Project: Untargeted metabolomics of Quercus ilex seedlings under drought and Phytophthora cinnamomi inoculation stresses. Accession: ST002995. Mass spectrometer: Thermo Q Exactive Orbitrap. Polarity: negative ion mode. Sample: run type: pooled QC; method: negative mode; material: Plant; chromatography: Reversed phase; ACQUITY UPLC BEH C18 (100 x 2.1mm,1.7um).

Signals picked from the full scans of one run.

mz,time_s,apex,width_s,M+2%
537.2180,362,1.3e6,4,-
563.1934,362,1.1e6,3,14
551.2125,362,1.1e6,3,-
585.1773,362,7.7e5,4,-
433.1498,362,5.9e5,3,-
569.1615,362,5.8e5,4,-
597.2183,362,4.6e5,3,-
423.1502,363,4.6e6,3,-
519.1707,363,3.2e6,3,23
499.1794,363,3.0e6,6,-
447.1866,363,2.9e6,6,-
547.2385,363,2.3e6,7,-
423.1784,363,1.3e6,4,-
587.2336,363,8.4e5,3,-
413.1084,363,7.4e5,2,-
587.1578,363,6.3e5,3,-
355.1029,363,6.3e5,4,-
461.1061,363,6.0e5,5,-
445.2074,363,5.0e5,3,-
491.2128,363,4.5e5,7,-
447.0926,364,4.0e6,4,-
523.2176,364,3.4e6,4,-
485.1789,364,1.5e6,4,-
637.2104,364,9.6e5,4,-
665.2414,364,8.4e5,4,-
511.1442,364,7.7e5,3,-
515.1747,364,7.2e5,4,-
443.1535,364,7.1e5,5,-
662.3891,365,2.1e6,3,-
627.4077,365,1.9e6,3,-
665.0903,365,1.8e6,3,36
214.1446,365,1.8e6,4,-
696.3634,365,1.7e6,3,-
635.2525,365,1.6e6,5,-
727.0905,365,1.6e6,3,-
651.0955,365,1.3e6,3,-
393.1761,365,9.6e5,6,-
676.3945,365,6.5e5,4,-
505.1925,365,6.2e5,4,-
627.0981,365,6.1e5,4,-
537.2543,365,3.7e6,4,-
643.1294,365,1.4e6,3,-
541.1739,365,1.0e6,3,-
112.4187,365,5.1e5,4,-
387.1188,365,5.0e5,4,-
601.2288,365,4.9e5,4,-
429.1758,366,4.3e6,4,-
521.2018,366,2.0e6,4,-
635.1948,366,1.5e6,3,-
813.2962,366,1.4e6,5,-
413.1811,366,1.3e6,3,-
449.1086,366,1.0e6,4,-
533.1056,367,1.7e6,3,-
465.1184,367,1.5e6,4,-
603.2442,367,1.4e6,4,-
471.1056,367,1.3e6,3,-
605.1655,367,1.3e6,4,-
441.1971,367,1.1e6,3,-
649.2492,367,1.1e6,4,-
615.2259,367,9.5e5,3,-
525.1603,367,7.8e5,3,-
495.2077,367,7.7e5,4,-
567.0799,367,5.4e5,3,-
425.1003,368,4.5e6,3,33
445.1685,368,3.8e6,5,-
457.1111,368,2.3e6,3,-
130.9439,368,2.1e6,43,-
487.1005,368,2.1e6,4,-
227.0704,368,2.0e6,3,-
403.1140,368,2.0e6,4,-
157.0867,368,1.4e6,4,-
429.1529,368,9.1e5,4,-
423.2959,368,9.0e5,3,-
452.1190,368,7.8e5,3,-
367.1522,368,7.2e5,4,-
112.4207,368,6.4e5,5,-
249.0797,368,6.4e5,3,-
473.1658,369,2.6e6,5,-
343.1391,369,2.1e6,3,-
569.2232,369,2.1e6,3,-
617.2229,369,1.9e6,3,-
403.1605,369,1.4e6,5,-
421.2801,369,1.4e6,4,-
461.1448,369,1.3e6,4,-
639.2048,369,8.3e5,2,-
225.0766,369,7.9e5,3,-
475.2179,369,6.1e5,4,-
553.2494,369,5.0e5,4,-
427.1595,369,4.5e5,4,-
505.0983,370,4.5e6,3,-
487.2154,370,3.1e6,4,-
112.9821,370,2.7e6,7,-
469.1928,370,1.9e6,3,-
537.1970,370,1.7e6,3,-
379.1968,370,1.1e6,3,-
501.1429,370,9.7e5,3,-
563.2334,370,9.1e5,6,-
521.1650,370,7.3e5,4,-
289.1111,370,6.5e5,3,-
102.9566,370,6.1e5,34,-
575.2332,370,5.6e5,4,-
317.1136,370,5.6e5,4,-
537.1783,370,4.9e5,3,-
507.2070,370,4.6e6,4,-
503.1764,370,4.4e6,5,-
603.1843,370,2.9e6,2,13
547.2001,370,2.3e6,16,-
432.1860,370,2.1e6,3,-
541.1840,370,2.0e6,2,-
461.2025,370,1.4e6,5,-
433.1132,370,1.0e6,5,-
507.1866,370,8.9e5,4,-
473.2016,370,8.2e5,3,-
531.1843,370,7.6e5,4,-
397.1497,370,7.5e5,4,-
461.1082,370,7.0e5,3,-
529.1886,370,6.9e5,5,-
271.1161,370,6.1e5,3,-
313.2129,370,5.9e5,2,-
514.1136,370,5.9e5,3,-
261.1337,370,5.4e5,3,-
577.2488,370,5.1e5,6,-
487.1279,370,5.0e5,3,-
515.0797,371,2.3e6,4,-
601.2121,371,2.2e6,3,-
545.0694,371,1.4e6,4,-
585.2168,371,1.4e6,3,-
449.1661,371,9.7e5,3,-
371.1341,371,6.7e5,3,-
417.1395,371,6.4e5,3,-
511.1633,371,6.3e5,3,-
216.0127,371,5.3e5,63,-
91.4605,371,4.8e5,7,-
613.1189,372,4.6e6,3,11
191.0347,372,2.4e6,3,-
485.1271,372,2.4e6,4,-
533.1866,372,2.1e6,3,-
561.0853,372,1.7e6,4,-
857.3013,372,1.2e6,6,-
575.1901,372,1.1e6,6,-
561.2161,372,1.1e6,6,-
571.1639,372,7.6e5,6,-
629.2440,372,7.5e5,4,-
637.1893,372,6.5e5,3,-
495.1293,372,6.2e5,6,-
405.1768,372,5.8e5,7,-
653.2055,373,3.9e6,3,-
615.2263,373,3.0e6,3,-
607.1999,373,2.6e6,4,-
625.1189,373,1.1e6,4,-
501.2332,373,7.6e5,4,-
529.2274,373,7.5e5,4,-
615.2637,373,5.4e5,5,-
503.1400,374,3.7e6,3,-
597.1816,374,2.8e6,4,-
665.1692,374,1.8e6,3,-
145.0868,374,1.6e6,6,-
387.0903,374,1.3e6,5,-
697.1009,374,8.2e5,3,-
533.2226,374,8.1e5,5,-
113.5540,374,7.4e5,15,-
175.0245,374,7.3e5,4,-
211.0973,374,6.4e5,3,-
771.1768,374,4.8e5,3,-
599.2118,374,4.7e5,9,-
575.1373,374,4.4e5,8,-
347.1705,374,3.4e6,4,-
519.1863,374,2.6e6,4,-
605.2418,374,1.6e6,3,-
635.2311,374,8.7e5,4,-
463.1806,374,7.6e5,5,-
565.2493,374,6.9e5,4,-
461.1637,374,6.4e5,5,-
633.1796,374,5.6e5,4,-
515.1751,374,5.2e5,5,-
611.1586,374,4.9e5,3,-
553.2859,374,4.6e5,3,-
459.1474,374,4.4e5,7,-
591.0960,375,4.3e6,4,-
249.0798,375,2.9e6,3,-
112.9815,375,2.5e6,18,-
501.1955,375,2.5e6,7,-
545.0904,375,2.1e6,4,-
204.9461,375,1.9e6,4,-
365.1810,375,1.4e6,7,-
206.9432,375,1.2e6,4,-
459.1295,375,1.2e6,4,-
573.1216,375,1.1e6,3,-
575.0797,375,9.2e5,4,-
645.2755,375,7.7e5,4,-
433.1688,375,6.8e5,7,-
775.2805,375,6.7e5,4,-
509.1654,375,6.5e5,3,-
461.2024,376,2.2e6,4,-
449.2024,376,1.9e6,5,-
287.1496,376,1.1e6,4,-
512.2027,376,1.1e6,4,-
621.1062,376,1.0e6,3,-
491.0826,376,1.0e6,4,-
431.1554,376,1.0e6,4,-
